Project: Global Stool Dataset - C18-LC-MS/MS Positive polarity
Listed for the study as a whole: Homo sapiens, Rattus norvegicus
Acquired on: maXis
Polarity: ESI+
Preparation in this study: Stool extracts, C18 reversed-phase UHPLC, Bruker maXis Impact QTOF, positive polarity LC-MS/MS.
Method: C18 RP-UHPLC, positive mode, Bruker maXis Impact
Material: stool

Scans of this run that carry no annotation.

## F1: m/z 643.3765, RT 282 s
Main peaks (> 25 %) at m/z 166.086 180.103 305.188 306.193.
Other peaks (≤ 25 %) at m/z 138.093 164.071 167.092 168.103 181.106 245.168.

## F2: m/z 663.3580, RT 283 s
Main peaks (> 25 %) at m/z 302.154.
Other peaks (≤ 25 %) at m/z 136.077 171.151 188.072 199.146 205.099 233.130 261.125 303.156 465.218.

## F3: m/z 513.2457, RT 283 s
Main peaks (> 25 %) at m/z 110.073 120.082 136.076 235.121 283.147.
Other peaks (≤ 25 %) at m/z 166.062 180.103 207.127 400.166 497.219.

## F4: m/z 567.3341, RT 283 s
Main peaks (> 25 %) at m/z 110.072 111.046 120.081 133.087 137.060 177.113 180.103 209.104.
Other peaks (≤ 25 %) at m/z 155.074 182.084.

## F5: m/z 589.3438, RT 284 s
Main peaks (> 25 %) at m/z 133.088 180.103 586.312 586.812 587.313 587.813.
Other peaks (≤ 25 %) at m/z 166.087 177.111 305.189 437.240.

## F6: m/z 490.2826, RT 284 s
Main peaks (> 25 %) at m/z 129.104 173.130 205.120 244.131.
Other peaks (≤ 25 %) at m/z 118.088 120.082 159.114 187.109 201.125 226.121.

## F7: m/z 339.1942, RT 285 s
Main peaks (> 25 %) at m/z 136.077 164.072.
Other peaks (≤ 25 %) at m/z 137.079 165.074 182.082.

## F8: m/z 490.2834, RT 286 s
Main peaks (> 25 %) at m/z 129.104 159.114 173.130 205.120 226.120 244.131.
Other peaks (≤ 25 %) at m/z 118.088 120.082 201.125 391.203.

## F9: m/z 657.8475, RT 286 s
Main peaks (> 25 %) at m/z 110.073 120.082 185.167 213.162 270.184 384.191.
Other peaks (≤ 25 %) at m/z 171.114 209.105 251.153 455.229.

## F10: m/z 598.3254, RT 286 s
Main peaks (> 25 %) at m/z 136.077 171.151 199.146 292.099 417.723 472.249 551.302.
Other peaks (≤ 25 %) at m/z 256.146 284.142 345.185.

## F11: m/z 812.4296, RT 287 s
Main peaks (> 25 %) at m/z 199.109 261.163 318.169 330.185.
Other peaks (≤ 25 %) at m/z 120.082 221.115 233.167 319.173 348.195 812.427.

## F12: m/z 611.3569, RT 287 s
Main peaks (> 25 %) at m/z 343.169 344.175 345.185 346.186 470.271 471.272 486.265.
Other peaks (≤ 25 %) at m/z 487.268 608.828 609.334.

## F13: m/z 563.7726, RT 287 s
Main peaks (> 25 %) at m/z 110.073 136.077 235.121 237.126.
Other peaks (≤ 25 %) at m/z 120.082 192.104 207.126 238.129 400.167 497.221.

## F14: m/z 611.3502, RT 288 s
Main peaks (> 25 %) at m/z 344.175 345.185 470.271 486.266 609.332 611.344.
Other peaks (≤ 25 %) at m/z 343.169 471.274 608.322 608.828.

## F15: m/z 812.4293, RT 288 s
Main peaks (> 25 %) at m/z 318.171 330.184.
Other peaks (≤ 25 %) at m/z 199.110 233.167 261.161 319.173 348.196 465.238 477.252 812.422.

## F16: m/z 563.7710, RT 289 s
Main peaks (> 25 %) at m/z 110.073 136.077 235.121 237.126.
Other peaks (≤ 25 %) at m/z 120.082 166.063 192.102 207.125 238.128 400.166.

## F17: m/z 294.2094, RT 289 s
Main peaks (> 25 %) at m/z 100.113 137.061.
Other peaks (≤ 25 %) at m/z 101.116 122.037 138.064 179.073 246.047.

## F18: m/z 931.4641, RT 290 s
Main peaks (> 25 %) at m/z 212.104 283.143 300.166 396.227 483.255 529.214 642.300 685.394 800.372 931.463.

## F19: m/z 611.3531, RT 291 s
Main peaks (> 25 %) at m/z 345.186 470.270 471.273 486.265 611.350.
Other peaks (≤ 25 %) at m/z 142.088 166.088 180.103 346.188 487.268.

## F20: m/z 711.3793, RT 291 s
Main peaks (> 25 %) at m/z 217.121 233.167 261.162 330.185.
Other peaks (≤ 25 %) at m/z 120.082 218.123 331.187 348.195 364.191 477.255.

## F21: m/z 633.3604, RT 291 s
Main peaks (> 25 %) at m/z 133.087 343.168 344.174 630.338 630.838 631.345.
Other peaks (≤ 25 %) at m/z 177.115 180.104 393.210 631.843.

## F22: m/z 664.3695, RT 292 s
Main peaks (> 25 %) at m/z 110.073 120.082 136.075 180.103 215.103 302.151 305.188 466.236.
Other peaks (≤ 25 %) at m/z 166.087 199.147.

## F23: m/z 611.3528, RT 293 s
Main peaks (> 25 %) at m/z 133.086 345.182 470.267 486.262 611.345.
Other peaks (≤ 25 %) at m/z 177.112 180.102 346.183 471.267 487.265.

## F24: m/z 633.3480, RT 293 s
Main peaks (> 25 %) at m/z 133.087 343.165 344.169 633.339.
Other peaks (≤ 25 %) at m/z 155.071 177.110 180.102 630.336 630.833 631.334.

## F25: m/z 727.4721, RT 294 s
Main peaks (> 25 %) at m/z 172.071 199.180 227.174 271.139 285.155 384.224 398.239 469.313 497.308 727.468.

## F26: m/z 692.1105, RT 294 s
Main peaks (> 25 %) at m/z 148.060 159.092 166.060 180.102 205.082 220.108 237.133 262.103 350.218 451.267.

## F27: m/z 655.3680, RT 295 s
Main peaks (> 25 %) at m/z 133.084 177.113 180.100 393.211 652.344 652.846 653.346.
Other peaks (≤ 25 %) at m/z 129.102 305.157 653.845.

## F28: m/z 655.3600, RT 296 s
Main peaks (> 25 %) at m/z 652.348 655.357.
Other peaks (≤ 25 %) at m/z 133.086 180.100 261.131 305.158 437.239 481.266 652.848 653.356.

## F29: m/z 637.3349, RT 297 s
Main peaks (> 25 %) at m/z 343.171 344.179 637.334.
Other peaks (≤ 25 %) at m/z 345.181 469.263 470.267 512.246 513.250.

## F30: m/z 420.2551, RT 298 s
Main peaks (> 25 %) at m/z 174.130 234.152.
Other peaks (≤ 25 %) at m/z 128.071 168.104 175.133 180.104 216.139 235.154 295.169 359.232.

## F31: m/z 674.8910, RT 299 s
Main peaks (> 25 %) at m/z 133.087 177.114 180.104 261.134 267.152 349.188 393.215 437.241 481.266 525.292.

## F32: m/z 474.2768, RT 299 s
Main peaks (> 25 %) at m/z 182.094.
Other peaks (≤ 25 %) at m/z 136.088 168.104 170.094 180.103 183.097 474.278.

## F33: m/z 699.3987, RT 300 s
Main peaks (> 25 %) at m/z 133.086 177.112 180.103 696.372 696.876 697.368.
Other peaks (≤ 25 %) at m/z 137.062 155.071 261.129 481.265.

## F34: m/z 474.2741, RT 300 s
Main peaks (> 25 %) at m/z 182.093.
Other peaks (≤ 25 %) at m/z 120.081 136.087 170.093 180.102 183.096 345.184 346.185 471.274 474.275.

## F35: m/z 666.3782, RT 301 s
Main peaks (> 25 %) at m/z 110.073 180.103 185.166 302.148 303.159 343.167 466.237 467.241 468.249 635.310.

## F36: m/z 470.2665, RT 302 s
Main peaks (> 25 %) at m/z 136.076 345.183 470.268.
Other peaks (≤ 25 %) at m/z 110.072 156.077 166.087 180.102 235.120 344.174 346.185.

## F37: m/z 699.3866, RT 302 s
Main peaks (> 25 %) at m/z 699.381.
Other peaks (≤ 25 %) at m/z 133.086 180.102 305.186 349.183 437.240 481.265 696.373 696.873 697.375.

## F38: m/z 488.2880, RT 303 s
Main peaks (> 25 %) at m/z 178.097 196.108.
Other peaks (≤ 25 %) at m/z 110.072 168.101 179.099 180.102 184.109 197.111 345.143 488.290.

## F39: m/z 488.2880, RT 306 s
Main peaks (> 25 %) at m/z 180.101 196.107 488.287.
Other peaks (≤ 25 %) at m/z 110.070 120.080 168.101 178.097 184.109 197.110 345.143.

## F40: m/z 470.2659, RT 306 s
Main peaks (> 25 %) at m/z 345.181 470.265.
Other peaks (≤ 25 %) at m/z 126.091 166.086 178.086 180.102 272.151 285.160 344.172 346.183.

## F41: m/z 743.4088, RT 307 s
Main peaks (> 25 %) at m/z 743.405.
Other peaks (≤ 25 %) at m/z 133.087 177.113 180.101 187.143 437.233 481.267 740.390 740.895 741.397.

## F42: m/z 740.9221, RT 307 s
Main peaks (> 25 %) at m/z 132.101 133.086 166.059 180.101 187.143 203.139 220.109 237.135 244.092 350.219.

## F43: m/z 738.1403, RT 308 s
Main peaks (> 25 %) at m/z 129.100 132.100 133.085 159.091 180.102 187.143 203.137 237.134 244.092 350.217.

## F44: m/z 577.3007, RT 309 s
Main peaks (> 25 %) at m/z 180.101.
Other peaks (≤ 25 %) at m/z 120.083 133.088 136.073 168.102 194.081 209.136 345.168 386.243 416.239.

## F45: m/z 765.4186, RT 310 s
Main peaks (> 25 %) at m/z 765.415.
Other peaks (≤ 25 %) at m/z 133.085 180.100 303.168 305.157 349.180 525.288 762.406 762.902 763.411.

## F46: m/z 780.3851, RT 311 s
Main peaks (> 25 %) at m/z 136.075 171.148 180.099 199.143 256.139 599.285 599.784.
Other peaks (≤ 25 %) at m/z 284.137 362.201 681.322.

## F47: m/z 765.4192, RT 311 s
Main peaks (> 25 %) at m/z 133.085 177.109 180.101 765.416.
Other peaks (≤ 25 %) at m/z 120.081 155.071 411.211 481.253 762.396 762.898.

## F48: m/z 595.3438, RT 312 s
Main peaks (> 25 %) at m/z 110.070 180.099 303.168 345.176 438.232 469.245 563.316 564.317 593.318 595.343.

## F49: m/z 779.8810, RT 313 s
Main peaks (> 25 %) at m/z 213.157 302.146 303.149 312.224.
Other peaks (≤ 25 %) at m/z 136.074 185.162 199.140 205.096 313.227 465.207.

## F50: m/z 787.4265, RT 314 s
Main peaks (> 25 %) at m/z 133.085 180.102 787.425.
Other peaks (≤ 25 %) at m/z 137.056 177.110 305.188 481.147 525.278 784.918 785.419.

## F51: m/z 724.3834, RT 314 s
Main peaks (> 25 %) at m/z 474.218 599.302 600.305 724.384.
Other peaks (≤ 25 %) at m/z 120.080 166.085 180.099 345.180 475.224 601.310.

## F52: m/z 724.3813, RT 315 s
Main peaks (> 25 %) at m/z 474.216 599.299 600.304 724.382.
Other peaks (≤ 25 %) at m/z 180.098 260.124 345.172 475.217 601.301 721.380.

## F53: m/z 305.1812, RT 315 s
Main peaks (> 25 %) at m/z 180.098.
Other peaks (≤ 25 %) at m/z 108.080 120.078 124.077 138.088 162.088 166.081 181.101 245.156 263.073.

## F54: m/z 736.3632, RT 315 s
Main peaks (> 25 %) at m/z 136.073 171.146 199.140 555.765 637.297.
Other peaks (≤ 25 %) at m/z 256.138 284.134 556.265 556.765 637.798.

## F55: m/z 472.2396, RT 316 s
Main peaks (> 25 %) at m/z 180.100.
Other peaks (≤ 25 %) at m/z 124.074 168.063 181.103 303.167 304.171 347.156 348.159.

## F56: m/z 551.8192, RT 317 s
Main peaks (> 25 %) at m/z 136.074 188.069 197.100 302.147 310.182 539.362.
Other peaks (≤ 25 %) at m/z 180.099 205.094 303.150 511.365.

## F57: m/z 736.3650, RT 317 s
Main peaks (> 25 %) at m/z 136.074 171.148 180.100 199.141 555.762.
Other peaks (≤ 25 %) at m/z 125.069 256.143 284.134 556.266 637.301.

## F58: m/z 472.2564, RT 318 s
Main peaks (> 25 %) at m/z 180.106.
Other peaks (≤ 25 %) at m/z 124.079 168.069 168.105 181.109 303.177 304.180 347.168 348.171.

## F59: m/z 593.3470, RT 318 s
Main peaks (> 25 %) at m/z 343.174 344.181 345.188 468.260 469.265 470.276 593.348.
Other peaks (≤ 25 %) at m/z 180.106 346.190 471.280.

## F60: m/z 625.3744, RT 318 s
Main peaks (> 25 %) at m/z 344.180 468.261 469.264 593.347 594.351.
Other peaks (≤ 25 %) at m/z 180.106 301.161 343.173 345.183 466.245.

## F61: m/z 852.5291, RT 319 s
Main peaks (> 25 %) at m/z 852.528.
Other peaks (≤ 25 %) at m/z 110.076 133.088 155.073 180.106 261.136 291.176 293.188 305.185 385.219.

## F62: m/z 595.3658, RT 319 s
Main peaks (> 25 %) at m/z 344.181 345.190 470.279 471.280 595.366.
Other peaks (≤ 25 %) at m/z 166.090 343.173 346.193 468.260 593.348.

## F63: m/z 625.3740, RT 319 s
Main peaks (> 25 %) at m/z 344.180 468.260 469.264 593.347 594.350.
Other peaks (≤ 25 %) at m/z 301.160 329.156 343.173 345.183 595.355.

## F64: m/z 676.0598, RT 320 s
Main peaks (> 25 %) at m/z 141.105 159.092 171.153 180.106 214.125 272.181 300.177 324.117 458.320 642.447.

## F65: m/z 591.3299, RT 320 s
Main peaks (> 25 %) at m/z 343.173 344.181 345.189 470.278.
Other peaks (≤ 25 %) at m/z 166.090 468.261 469.267.

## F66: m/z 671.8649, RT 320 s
Main peaks (> 25 %) at m/z 136.079 159.095 171.152 199.147 256.149 491.262 491.764.
Other peaks (≤ 25 %) at m/z 180.105 233.131 284.144.

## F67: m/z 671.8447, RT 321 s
Main peaks (> 25 %) at m/z 136.074 171.147 199.142 256.140 284.135 491.247.
Other peaks (≤ 25 %) at m/z 159.090 491.748 572.778 573.276.

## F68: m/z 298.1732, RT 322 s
Main peaks (> 25 %) at m/z 126.089 152.068 166.083 211.119 212.127 213.135 225.134 271.137 272.147 285.154.

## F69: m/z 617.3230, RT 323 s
Main peaks (> 25 %) at m/z 190.081 202.080 315.163 367.158 492.239 617.324.
Other peaks (≤ 25 %) at m/z 148.071 327.163 401.130 493.245.

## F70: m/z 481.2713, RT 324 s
Main peaks (> 25 %) at m/z 159.114 161.129 187.146 233.151 243.132 309.178 315.227 325.210 369.199 385.234.

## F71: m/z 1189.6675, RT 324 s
Main peaks (> 25 %) at m/z 595.340 596.344.
Other peaks (≤ 25 %) at m/z 470.257 597.347.

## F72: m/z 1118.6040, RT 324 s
Main peaks (> 25 %) at m/z 284.134 326.236 531.245 532.250 694.308 1118.603.
Other peaks (≤ 25 %) at m/z 227.172 248.118 513.238 595.339.

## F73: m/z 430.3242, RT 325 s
Main peaks (> 25 %) at m/z 128.068 180.098 206.108 306.123 430.323.
Other peaks (≤ 25 %) at m/z 126.087 168.099 175.086 227.074 301.152.

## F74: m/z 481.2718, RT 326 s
Main peaks (> 25 %) at m/z 145.098 161.128 171.113 187.145 233.150 309.181 315.225 323.194 327.190 375.244.

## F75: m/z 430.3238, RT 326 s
Main peaks (> 25 %) at m/z 128.069 430.321.
Other peaks (≤ 25 %) at m/z 126.089 127.092 137.057 150.088 168.099 180.098 273.213 305.136.

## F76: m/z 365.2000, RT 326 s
Main peaks (> 25 %) at m/z 180.099 240.118.
Other peaks (≤ 25 %) at m/z 134.093 162.089 181.101 194.114 222.109 233.128 241.121 305.179.

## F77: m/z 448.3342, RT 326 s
Main peaks (> 25 %) at m/z 430.325 431.327.
Other peaks (≤ 25 %) at m/z 128.069 140.104 161.128 255.205 273.215 432.330.

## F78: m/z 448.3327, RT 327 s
Main peaks (> 25 %) at m/z 430.324 431.326.
Other peaks (≤ 25 %) at m/z 128.069 161.129 273.217 432.329.

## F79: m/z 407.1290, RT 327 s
Main peaks (> 25 %) at m/z 286.021 287.021 288.019 318.044.
Other peaks (≤ 25 %) at m/z 139.033 180.096 258.028 260.024 283.105 366.092.

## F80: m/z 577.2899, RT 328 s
Main peaks (> 25 %) at m/z 180.098 311.134 313.148 452.208 456.267.
Other peaks (≤ 25 %) at m/z 95.088 120.080 164.068 283.120 577.294.

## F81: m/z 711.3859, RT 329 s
Main peaks (> 25 %) at m/z 180.097 199.175 227.171 260.122 261.124 326.234 385.206 432.177.
Other peaks (≤ 25 %) at m/z 171.146 303.162.

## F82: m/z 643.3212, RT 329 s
Main peaks (> 25 %) at m/z 180.097 227.138 257.184 285.178 303.186 377.163 500.230 501.230 502.239 518.240.

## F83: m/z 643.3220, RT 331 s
Main peaks (> 25 %) at m/z 180.097 295.160 303.166 377.165 393.162 466.222 484.235 500.228 502.243 518.240.

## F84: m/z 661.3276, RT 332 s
Main peaks (> 25 %) at m/z 110.066 166.081 168.096 180.096 184.093 212.087 228.079 289.147 375.151 518.238.

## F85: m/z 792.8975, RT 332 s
Main peaks (> 25 %) at m/z 136.072 155.067 180.096 185.159 213.154 312.221 471.235 555.763.
Other peaks (≤ 25 %) at m/z 173.074 235.136.

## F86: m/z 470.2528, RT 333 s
Main peaks (> 25 %) at m/z 168.098 180.097.
Other peaks (≤ 25 %) at m/z 108.077 150.087 166.083 181.102 293.182 303.159 345.135 345.177.

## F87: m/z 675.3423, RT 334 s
Main peaks (> 25 %) at m/z 180.098 228.081 237.128 273.152 291.163 324.101 458.298 500.228 518.237 519.243.

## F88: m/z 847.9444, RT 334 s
Main peaks (> 25 %) at m/z 129.099 166.055 180.096 237.129 350.209 451.257 458.298.
Other peaks (≤ 25 %) at m/z 220.104 315.124 571.388.

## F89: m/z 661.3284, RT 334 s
Main peaks (> 25 %) at m/z 126.089 180.098 206.076 212.087 303.164 304.167 459.203 500.229 518.239 519.221.

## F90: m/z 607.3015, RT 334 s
Main peaks (> 25 %) at m/z 180.097 303.163.
Other peaks (≤ 25 %) at m/z 181.101 301.145 304.163 356.097 358.165 359.175 452.210 482.219.

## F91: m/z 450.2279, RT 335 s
Main peaks (> 25 %) at m/z 325.147 430.322.
Other peaks (≤ 25 %) at m/z 128.067 180.098 255.209 310.121 326.149 327.125 431.325 450.228.

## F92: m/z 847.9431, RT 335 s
Main peaks (> 25 %) at m/z 166.057 180.096 181.101 209.130 220.101 237.126 350.209 451.249 458.296 571.383.

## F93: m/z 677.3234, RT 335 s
Main peaks (> 25 %) at m/z 126.088 180.096 237.129 324.101 458.296 482.215 500.226 518.239 571.382 642.407.

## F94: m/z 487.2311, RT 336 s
Main peaks (> 25 %) at m/z 153.050 168.098 180.096 195.059.
Other peaks (≤ 25 %) at m/z 150.086 169.101 178.046 275.165 293.179 294.175.

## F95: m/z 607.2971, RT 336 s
Main peaks (> 25 %) at m/z 168.098 180.096 181.104 303.163 315.120 356.104.
Other peaks (≤ 25 %) at m/z 257.155 301.146 305.175 358.172.

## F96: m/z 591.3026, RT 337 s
Main peaks (> 25 %) at m/z 299.167 345.172 470.253.
Other peaks (≤ 25 %) at m/z 166.082 180.096 300.170 343.156 344.163 468.237 591.304.

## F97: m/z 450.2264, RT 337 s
Main peaks (> 25 %) at m/z 325.146 430.320.
Other peaks (≤ 25 %) at m/z 110.068 120.077 128.068 156.072 310.120 326.149 431.322 450.228.

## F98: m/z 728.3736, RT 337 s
Main peaks (> 25 %) at m/z 185.159 213.153 312.220.
Other peaks (≤ 25 %) at m/z 136.072 180.097 214.155 235.136 256.136 491.239 491.738.

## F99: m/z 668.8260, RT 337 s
Main peaks (> 25 %) at m/z 120.077 136.070 166.082 168.097 180.095 199.135 229.113 263.097 293.178 420.212.

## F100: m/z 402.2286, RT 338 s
Main peaks (> 25 %) at m/z 126.088 134.091 148.109 166.081 167.084 168.097 180.096 259.128 329.180 386.194.
